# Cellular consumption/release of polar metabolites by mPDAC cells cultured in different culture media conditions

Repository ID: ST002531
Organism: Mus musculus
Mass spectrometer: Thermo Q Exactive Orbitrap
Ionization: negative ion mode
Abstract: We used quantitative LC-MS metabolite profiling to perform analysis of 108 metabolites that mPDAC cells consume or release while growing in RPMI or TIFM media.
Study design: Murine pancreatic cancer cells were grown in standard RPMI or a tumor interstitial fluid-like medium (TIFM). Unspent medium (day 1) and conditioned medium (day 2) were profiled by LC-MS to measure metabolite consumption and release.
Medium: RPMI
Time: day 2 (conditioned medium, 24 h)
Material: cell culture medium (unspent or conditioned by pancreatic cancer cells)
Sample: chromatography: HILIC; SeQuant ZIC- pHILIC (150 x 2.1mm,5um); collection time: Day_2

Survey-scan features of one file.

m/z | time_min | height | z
158.588 | 12.79 | 2.0e4 | -
168.752 | 12.79 | 2.0e4 | -
188.418 | 12.79 | 2.0e4 | -
360.117 | 12.79 | 1.9e4 | -
506.356 | 12.79 | 1.9e4 | -
74.843 | 12.79 | 1.9e4 | -
85.030 | 12.81 | 1.0e5 | -
77.015 | 12.81 | 5.7e4 | -
272.073 | 12.81 | 5.3e4 | -
159.455 | 12.81 | 2.7e4 | -
152.048 | 12.81 | 2.4e4 | -
508.951 | 12.81 | 2.0e4 | -
159.068 | 12.81 | 2.0e4 | -
436.950 | 12.81 | 1.9e4 | -
87.009 | 12.83 | 1.4e5 | -
159.516 | 12.83 | 5.3e4 | -
195.035 | 12.83 | 3.6e4 | -
128.998 | 12.83 | 3.2e4 | -
553.758 | 12.83 | 3.1e4 | -
334.993 | 12.83 | 2.8e4 | -
188.437 | 12.83 | 2.7e4 | -
294.403 | 12.83 | 2.7e4 | -
523.382 | 12.83 | 2.6e4 | -
159.573 | 12.83 | 2.6e4 | -
292.202 | 12.83 | 2.3e4 | -
340.996 | 12.83 | 2.1e4 | -
264.923 | 12.83 | 2.0e4 | -
192.246 | 12.83 | 1.9e4 | -
92.471 | 12.83 | 1.9e4 | -
194.050 | 12.85 | 7.3e4 | -
191.006 | 12.85 | 5.9e4 | -
423.935 | 12.85 | 2.9e4 | -
138.020 | 12.85 | 2.2e4 | -
94.994 | 12.87 | 7.1e4 | -
211.057 | 12.89 | 1.3e5 | -
214.065 | 12.89 | 3.9e4 | -
175.026 | 12.89 | 3.8e4 | -
136.045 | 12.91 | 1.1e5 | -
172.972 | 12.91 | 4.5e4 | -
172.950 | 12.91 | 4.1e4 | -
104.004 | 12.91 | 3.5e4 | -
94.972 | 12.91 | 3.4e4 | -
127.898 | 12.91 | 1.9e4 | -
94.971 | 12.97 | 4.3e4 | -
154.063 | 12.97 | 3.7e4 | -
424.004 | 12.97 | 3.2e4 | -
343.014 | 12.97 | 2.5e4 | -
172.980 | 12.97 | 2.1e4 | -
159.522 | 12.97 | 2.1e4 | -
141.020 | 12.97 | 2.0e4 | -
172.936 | 12.97 | 2.0e4 | -
335.160 | 12.97 | 1.9e4 | -
310.067 | 12.99 | 9.5e4 | -
306.050 | 12.99 | 6.3e4 | -
285.157 | 12.99 | 5.2e4 | -
171.077 | 12.99 | 4.6e4 | -
132.081 | 12.99 | 2.5e4 | -
273.025 | 12.99 | 2.2e4 | -
83.037 | 12.99 | 2.0e4 | -
307.047 | 13.01 | 3.9e4 | -
251.043 | 13.01 | 3.8e4 | -
290.173 | 13.01 | 2.0e4 | -
125.901 | 13.01 | 2.0e4 | -
227.072 | 13.03 | 4.4e4 | -
104.004 | 13.03 | 4.0e4 | -
277.041 | 13.03 | 2.5e4 | -
157.125 | 13.03 | 2.0e4 | -
383.028 | 13.07 | 6.2e4 | -
142.918 | 13.07 | 4.3e4 | -
215.067 | 13.07 | 3.2e4 | -
123.990 | 13.07 | 2.8e4 | -
334.101 | 13.07 | 2.7e4 | -
116.073 | 13.07 | 2.3e4 | -
172.967 | 13.09 | 6.4e4 | -
138.989 | 13.11 | 9.9e4 | -
237.952 | 13.11 | 4.2e4 | -
127.012 | 13.11 | 2.5e4 | -
118.052 | 13.11 | 2.2e4 | -
668.159 | 13.11 | 2.2e4 | 2
164.037 | 13.11 | 2.1e4 | -
231.008 | 13.11 | 2.0e4 | -
143.072 | 13.13 | 1.9e4 | -
131.047 | 13.15 | 4.0e4 | -
334.994 | 13.15 | 2.1e4 | -
523.376 | 13.15 | 2.0e4 | -
423.986 | 13.17 | 2.6e4 | -
314.933 | 13.17 | 2.5e4 | -
132.869 | 13.17 | 2.2e4 | -
87.046 | 13.17 | 2.0e4 | -
140.979 | 13.17 | 1.9e4 | -
140.920 | 13.21 | 3.6e4 | -
865.161 | 13.23 | 2.0e4 | -
137.988 | 13.25 | 2.6e4 | -
436.138 | 13.27 | 1.2e5 | -
638.051 | 13.27 | 2.9e4 | -
371.871 | 13.27 | 2.5e4 | -
217.565 | 13.27 | 2.1e4 | -
116.036 | 13.27 | 2.0e4 | -
154.967 | 13.29 | 7.7e4 | -
172.971 | 13.29 | 4.9e4 | -
553.797 | 13.29 | 2.5e4 | -
234.930 | 13.29 | 2.0e4 | -
480.155 | 13.33 | 4.3e4 | -
424.008 | 13.33 | 2.9e4 | -
485.137 | 13.33 | 2.3e4 | -
325.187 | 13.33 | 2.0e4 | -
242.105 | 13.33 | 1.9e4 | -
112.041 | 13.35 | 2.2e4 | -
270.927 | 13.37 | 2.3e4 | -
234.916 | 13.37 | 2.1e4 | -
172.971 | 13.39 | 4.1e4 | -
211.933 | 13.39 | 2.9e4 | -
398.876 | 13.39 | 2.2e4 | -
125.025 | 13.39 | 2.1e4 | -
523.372 | 13.39 | 1.9e4 | -
136.045 | 13.41 | 8.4e4 | -
115.005 | 13.41 | 4.5e4 | -
184.063 | 13.41 | 2.7e4 | -
277.934 | 13.41 | 2.3e4 | -
272.924 | 13.41 | 2.2e4 | -
426.893 | 13.41 | 1.9e4 | -
94.971 | 13.43 | 2.5e4 | -
176.953 | 13.43 | 2.0e4 | -
270.937 | 13.45 | 2.9e4 | -
638.064 | 13.45 | 2.6e4 | -
300.906 | 13.45 | 1.9e4 | -
209.936 | 13.47 | 7.9e4 | -
159.514 | 13.47 | 3.4e4 | -
423.979 | 13.47 | 2.9e4 | -
297.920 | 13.47 | 2.1e4 | -
221.156 | 13.47 | 2.0e4 | -
94.994 | 13.49 | 1.1e5 | -
468.110 | 13.49 | 4.0e4 | -
252.926 | 13.51 | 9.3e4 | -
330.904 | 13.51 | 4.6e4 | -
372.869 | 13.51 | 2.2e4 | -
348.915 | 13.54 | 3.6e4 | -
224.918 | 13.54 | 3.5e4 | -
364.892 | 13.54 | 2.9e4 | -
340.934 | 13.54 | 2.2e4 | -
414.879 | 13.56 | 3.8e4 | -
89.044 | 13.56 | 3.5e4 | -
360.891 | 13.56 | 2.0e4 | -
463.839 | 13.56 | 2.0e4 | -
320.898 | 13.58 | 3.6e4 | -
159.516 | 13.58 | 3.4e4 | -
334.898 | 13.58 | 2.2e4 | -
159.575 | 13.58 | 2.0e4 | -
370.872 | 13.60 | 8.7e4 | -
228.934 | 13.60 | 6.6e4 | -
562.862 | 13.60 | 4.0e4 | -
157.125 | 13.60 | 2.6e4 | -
180.960 | 13.60 | 1.9e4 | -
254.884 | 13.62 | 1.8e5 | -
135.946 | 13.62 | 9.1e4 | -
137.942 | 13.62 | 5.3e4 | -
335.905 | 13.62 | 3.0e4 | -
325.187 | 13.62 | 2.8e4 | -
227.131 | 13.62 | 2.4e4 | -
406.906 | 13.64 | 1.5e5 | 1
188.941 | 13.64 | 1.1e5 | -
94.994 | 13.64 | 9.1e4 | -
288.911 | 13.64 | 7.7e4 | -
80.917 | 13.64 | 5.0e4 | -
78.919 | 13.64 | 4.7e4 | -
411.093 | 13.66 | 1.0e5 | -
172.972 | 13.66 | 6.1e4 | -
184.969 | 13.66 | 5.9e4 | -
330.864 | 13.66 | 4.1e4 | -
362.061 | 13.66 | 3.1e4 | -
337.901 | 13.66 | 2.1e4 | -
241.059 | 13.68 | 6.0e4 | -
172.953 | 13.68 | 4.5e4 | -
159.511 | 13.68 | 3.1e4 | -
204.915 | 13.68 | 2.3e4 | -
164.037 | 13.68 | 2.2e4 | -
196.905 | 13.70 | 4.1e4 | -
311.171 | 13.70 | 2.6e4 | -
212.930 | 13.70 | 2.4e4 | -
253.886 | 13.70 | 2.3e4 | -
499.153 | 13.70 | 2.0e4 | -
474.846 | 13.72 | 2.5e4 | -
412.095 | 13.72 | 2.3e4 | -
489.070 | 13.72 | 2.2e4 | -
74.994 | 13.72 | 2.1e4 | -
159.068 | 13.72 | 2.0e4 | -
286.914 | 13.74 | 1.6e5 | -
428.840 | 13.74 | 2.0e4 | -
420.857 | 13.78 | 2.0e4 | -
94.993 | 13.80 | 1.0e5 | -
484.883 | 13.80 | 9.0e4 | 1
172.971 | 13.80 | 5.0e4 | -
638.046 | 13.82 | 2.9e4 | -
320.853 | 13.82 | 2.5e4 | -
220.938 | 13.84 | 3.0e4 | -
178.055 | 13.84 | 2.2e4 | -
277.934 | 13.84 | 2.2e4 | -
252.886 | 13.86 | 1.9e5 | -
240.873 | 13.86 | 1.2e5 | -
332.862 | 13.86 | 4.7e4 | -
242.875 | 13.86 | 4.7e4 | -
317.851 | 13.86 | 3.1e4 | -
318.851 | 13.88 | 6.1e4 | -
236.872 | 13.88 | 6.0e4 | -
315.851 | 13.88 | 5.7e4 | -
316.850 | 13.88 | 4.8e4 | -
312.852 | 13.88 | 4.2e4 | -
94.972 | 13.88 | 4.1e4 | -
314.850 | 13.88 | 3.0e4 | -
423.986 | 13.88 | 2.9e4 | -
287.914 | 13.88 | 2.8e4 | -
138.021 | 13.88 | 2.4e4 | -
139.977 | 13.88 | 2.3e4 | -
467.145 | 13.88 | 2.3e4 | -
335.001 | 13.88 | 2.2e4 | -
162.895 | 13.88 | 2.0e4 | -
172.952 | 13.90 | 7.5e4 | -
115.922 | 13.90 | 2.8e4 | -
255.884 | 13.90 | 2.7e4 | -
209.069 | 13.90 | 2.4e4 | -
350.364 | 13.90 | 1.9e4 | -
237.873 | 13.92 | 8.7e4 | -
238.872 | 13.92 | 8.3e4 | -
172.971 | 13.92 | 6.3e4 | -
239.873 | 13.92 | 4.9e4 | -
115.004 | 13.92 | 3.1e4 | -
131.995 | 13.92 | 3.1e4 | -
234.874 | 13.94 | 8.0e4 | -
122.968 | 13.94 | 7.6e4 | -
172.966 | 13.94 | 4.9e4 | -
159.515 | 13.94 | 3.6e4 | -
314.889 | 13.94 | 2.8e4 | -
118.010 | 13.94 | 2.0e4 | -
312.901 | 13.96 | 6.8e4 | -
229.082 | 13.96 | 2.6e4 | -
315.930 | 13.96 | 2.1e4 | -
107.935 | 13.98 | 2.1e4 | -
172.952 | 14.00 | 7.9e4 | -
172.971 | 14.00 | 6.7e4 | -
104.004 | 14.00 | 3.7e4 | -
313.933 | 14.02 | 1.6e5 | -
237.952 | 14.02 | 4.2e4 | -
236.955 | 14.04 | 6.3e4 | -
397.044 | 14.04 | 4.9e4 | -
325.086 | 14.04 | 4.3e4 | -
136.937 | 14.04 | 3.8e4 | -
94.994 | 14.06 | 1.2e5 | -
211.099 | 14.06 | 2.3e4 | -
313.188 | 14.06 | 1.9e4 | -
151.119 | 14.08 | 1.6e5 | -
94.973 | 14.08 | 4.3e4 | -
241.088 | 14.08 | 2.7e4 | -
172.939 | 14.08 | 2.4e4 | -
159.506 | 14.08 | 2.4e4 | -
172.981 | 14.08 | 2.1e4 | -
185.092 | 14.10 | 2.9e4 | -
391.911 | 14.10 | 2.7e4 | -
662.399 | 14.10 | 2.3e4 | -
408.668 | 14.10 | 2.3e4 | -
112.986 | 14.10 | 1.9e4 | -
357.030 | 14.12 | 2.1e4 | -
311.904 | 14.14 | 9.2e4 | -
146.103 | 14.14 | 6.9e4 | -
104.004 | 14.14 | 3.2e4 | -
358.883 | 14.14 | 2.7e4 | -
865.191 | 14.14 | 1.9e4 | -
553.763 | 14.16 | 2.0e4 | -
292.894 | 14.18 | 1.4e5 | -
136.045 | 14.18 | 5.6e4 | -
115.004 | 14.18 | 4.2e4 | -
159.513 | 14.18 | 3.3e4 | -
392.866 | 14.18 | 2.3e4 | -
294.891 | 14.18 | 2.2e4 | -
237.959 | 14.18 | 2.2e4 | -
254.921 | 14.20 | 2.5e4 | -
368.874 | 14.20 | 2.1e4 | -
136.938 | 14.22 | 3.2e4 | -
298.916 | 14.24 | 6.3e4 | -
194.941 | 14.24 | 4.3e4 | -
170.084 | 14.24 | 2.2e4 | -
115.922 | 14.24 | 2.0e4 | -
140.967 | 14.26 | 2.3e4 | -
164.037 | 14.26 | 2.1e4 | -
140.979 | 14.26 | 1.9e4 | -
94.994 | 14.28 | 1.1e5 | -
172.971 | 14.28 | 6.0e4 | -
162.962 | 14.28 | 5.5e4 | -
354.881 | 14.28 | 2.7e4 | -
332.899 | 14.28 | 2.4e4 | -
209.011 | 14.28 | 2.2e4 | -
200.988 | 14.28 | 2.0e4 | -
350.863 | 14.30 | 6.0e4 | -
293.893 | 14.30 | 3.3e4 | -
340.992 | 14.30 | 2.4e4 | -
159.451 | 14.30 | 1.9e4 | -
273.885 | 14.32 | 6.3e4 | -
166.959 | 14.34 | 8.8e4 | -
294.906 | 14.34 | 3.0e4 | -
206.952 | 14.34 | 2.9e4 | -
222.917 | 14.34 | 2.4e4 | -
180.959 | 14.34 | 2.0e4 | -
428.841 | 14.34 | 1.9e4 | -
134.974 | 14.36 | 3.2e4 | -
189.078 | 14.36 | 2.6e4 | -
116.036 | 14.36 | 2.4e4 | -
553.819 | 14.36 | 2.4e4 | -
335.905 | 14.38 | 2.2e4 | -
172.967 | 14.42 | 5.8e4 | -
172.937 | 14.42 | 2.3e4 | -
155.948 | 14.44 | 7.4e4 | -
159.453 | 14.44 | 2.2e4 | -
94.994 | 14.46 | 1.2e5 | -
215.965 | 14.46 | 2.2e4 | -
368.874 | 14.46 | 1.9e4 | -
175.956 | 14.48 | 3.6e4 | -
423.988 | 14.48 | 3.2e4 | -
301.053 | 14.50 | 4.2e4 | -
103.005 | 14.50 | 2.3e4 | -
173.097 | 14.52 | 5.2e4 | -
115.004 | 14.52 | 3.9e4 | -
196.091 | 14.52 | 2.1e4 | -
159.450 | 14.52 | 2.0e4 | -
257.089 | 14.54 | 7.2e4 | -
235.081 | 14.54 | 6.2e4 | -
172.981 | 14.54 | 2.5e4 | -
370.204 | 14.54 | 2.0e4 | -
391.183 | 14.56 | 4.8e4 | -
865.162 | 14.56 | 2.2e4 | -
221.156 | 14.56 | 2.1e4 | -
159.510 | 14.58 | 3.8e4 | -
522.334 | 14.58 | 2.2e4 | -
347.219 | 14.60 | 1.7e5 | 1
201.108 | 14.60 | 8.3e4 | -
347.072 | 14.60 | 3.6e4 | -
638.025 | 14.60 | 3.0e4 | -
397.203 | 14.60 | 2.6e4 | -
293.065 | 14.60 | 2.2e4 | -
112.986 | 14.60 | 2.0e4 | -
136.100 | 14.62 | 1.6e5 | -
180.123 | 14.62 | 4.9e4 | -
549.333 | 14.62 | 3.1e4 | -
533.371 | 14.62 | 2.8e4 | -
589.352 | 14.62 | 2.5e4 | -
335.030 | 14.62 | 2.1e4 | -
521.331 | 14.64 | 1.2e5 | -
353.239 | 14.64 | 9.7e4 | -
375.221 | 14.64 | 8.4e4 | -
527.351 | 14.64 | 6.2e4 | -
154.063 | 14.64 | 3.7e4 | -
701.466 | 14.64 | 3.1e4 | -
565.296 | 14.64 | 3.0e4 | -
263.109 | 14.64 | 2.6e4 | -
571.317 | 14.64 | 2.5e4 | -
251.096 | 14.64 | 2.3e4 | -
340.995 | 14.64 | 2.2e4 | -
271.083 | 14.64 | 2.1e4 | -
523.380 | 14.64 | 2.0e4 | -
485.029 | 14.64 | 1.9e4 | -
156.079 | 14.66 | 8.2e4 | -
173.099 | 14.66 | 7.1e4 | -
173.098 | 14.66 | 6.7e4 | -
695.446 | 14.66 | 2.9e4 | -
173.116 | 14.66 | 2.5e4 | -
662.405 | 14.66 | 2.4e4 | -
279.071 | 14.68 | 4.5e4 | -
178.061 | 14.68 | 3.0e4 | -
373.069 | 14.68 | 2.4e4 | -
369.201 | 14.70 | 1.5e5 | -
174.103 | 14.70 | 1.2e5 | -
178.123 | 14.70 | 1.0e5 | -
543.313 | 14.70 | 3.8e4 | -
583.332 | 14.70 | 3.6e4 | -
115.004 | 14.70 | 3.5e4 | -
175.110 | 14.70 | 3.3e4 | -
723.448 | 14.70 | 2.3e4 | -
717.428 | 14.70 | 1.9e4 | -
169.100 | 14.72 | 9.6e4 | -
94.989 | 14.72 | 4.5e4 | -
668.045 | 14.72 | 2.3e4 | -
83.037 | 14.72 | 2.1e4 | -
865.192 | 14.72 | 1.9e4 | -
127.898 | 14.72 | 1.9e4 | -
475.166 | 14.74 | 2.0e4 | -
172.967 | 14.76 | 5.6e4 | -
409.200 | 14.76 | 2.3e4 | -
172.935 | 14.76 | 2.3e4 | -
104.004 | 14.78 | 3.8e4 | -
206.201 | 14.78 | 1.9e4 | -
94.994 | 14.80 | 1.5e5 | -
94.968 | 14.80 | 2.7e4 | -
335.007 | 14.80 | 2.4e4 | -
241.101 | 14.80 | 2.2e4 | -
523.374 | 14.84 | 2.3e4 | -
95.984 | 14.84 | 2.0e4 | -
408.668 | 14.84 | 2.0e4 | -
172.953 | 14.86 | 7.1e4 | -
123.990 | 14.86 | 2.1e4 | -
137.988 | 14.86 | 2.0e4 | -
172.952 | 14.88 | 7.7e4 | -
341.046 | 14.88 | 2.4e4 | -
